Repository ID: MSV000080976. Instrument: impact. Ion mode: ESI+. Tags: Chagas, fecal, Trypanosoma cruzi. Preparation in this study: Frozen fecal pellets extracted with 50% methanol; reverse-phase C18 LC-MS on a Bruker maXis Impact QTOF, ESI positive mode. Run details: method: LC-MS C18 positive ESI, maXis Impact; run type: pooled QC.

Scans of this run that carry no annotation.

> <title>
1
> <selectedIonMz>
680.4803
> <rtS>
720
mass      Abund
===================
226.955   48
468.303   31
676.966   58
677.220   64
677.418   99
677.462   100
677.715   72
677.971   40
678.205   56
678.415   66
$$$$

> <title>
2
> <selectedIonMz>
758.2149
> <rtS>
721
mass      Abund
===================
175.137   71
226.955   78
389.254   73
402.264   100
409.266   84
460.309   81
489.324   95
491.319   74
505.337   76
756.498   85
$$$$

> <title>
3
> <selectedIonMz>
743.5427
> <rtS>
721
mass      Abund
===================
117.097   58
438.290   55
467.310   52
496.331   53
525.351   51
725.500   76
725.833   57
740.175   50
740.507   100
740.838   54
$$$$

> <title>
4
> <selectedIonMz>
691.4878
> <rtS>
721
mass      Abund
===================
226.957   91
438.286   69
467.316   80
489.315   63
504.331   63
525.862   60
671.206   86
671.457   89
689.449   100
691.489   70
$$$$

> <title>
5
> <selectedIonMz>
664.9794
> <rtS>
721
mass      Abund
===================
157.128   42
226.956   100
467.312   49
496.330   53
525.857   50
554.374   45
644.938   45
645.179   65
645.440   64
645.691   42
$$$$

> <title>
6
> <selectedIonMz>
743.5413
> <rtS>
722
mass      Abund
===================
389.254   47
409.272   71
438.289   68
447.294   75
467.314   53
496.335   46
725.833   49
737.506   49
740.243   73
740.502   100
$$$$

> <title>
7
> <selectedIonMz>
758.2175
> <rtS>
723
mass      Abund
===================
175.138   63
380.251   76
402.258   72
409.268   69
431.284   81
438.288   84
460.305   100
467.312   83
489.329   98
496.336   84
$$$$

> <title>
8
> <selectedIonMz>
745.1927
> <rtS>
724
mass      Abund
===================
380.248   52
389.254   57
409.270   88
438.290   100
447.298   62
467.308   75
496.333   80
505.337   57
554.378   55
737.502   71
$$$$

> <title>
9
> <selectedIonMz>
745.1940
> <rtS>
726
mass      Abund
===================
389.254   64
409.270   81
438.291   95
447.295   92
467.311   100
496.332   86
525.351   74
563.377   64
621.421   64
679.459   69
$$$$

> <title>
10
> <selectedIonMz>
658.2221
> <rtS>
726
mass      Abund
===================
117.096   27
216.925   34
226.952   39
389.247   30
409.272   34
496.833   30
525.353   32
655.943   75
656.192   100
656.442   73
$$$$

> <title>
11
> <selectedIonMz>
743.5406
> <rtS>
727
mass      Abund
===================
117.096   72
389.254   71
409.272   82
438.291   100
447.296   91
467.311   74
525.352   80
621.418   71
679.459   76
737.500   71
$$$$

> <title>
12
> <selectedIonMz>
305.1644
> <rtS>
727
mass      Abund
===================
91.058    13
92.062    5
170.037   5
212.241   27
303.145   30
305.160   100
$$$$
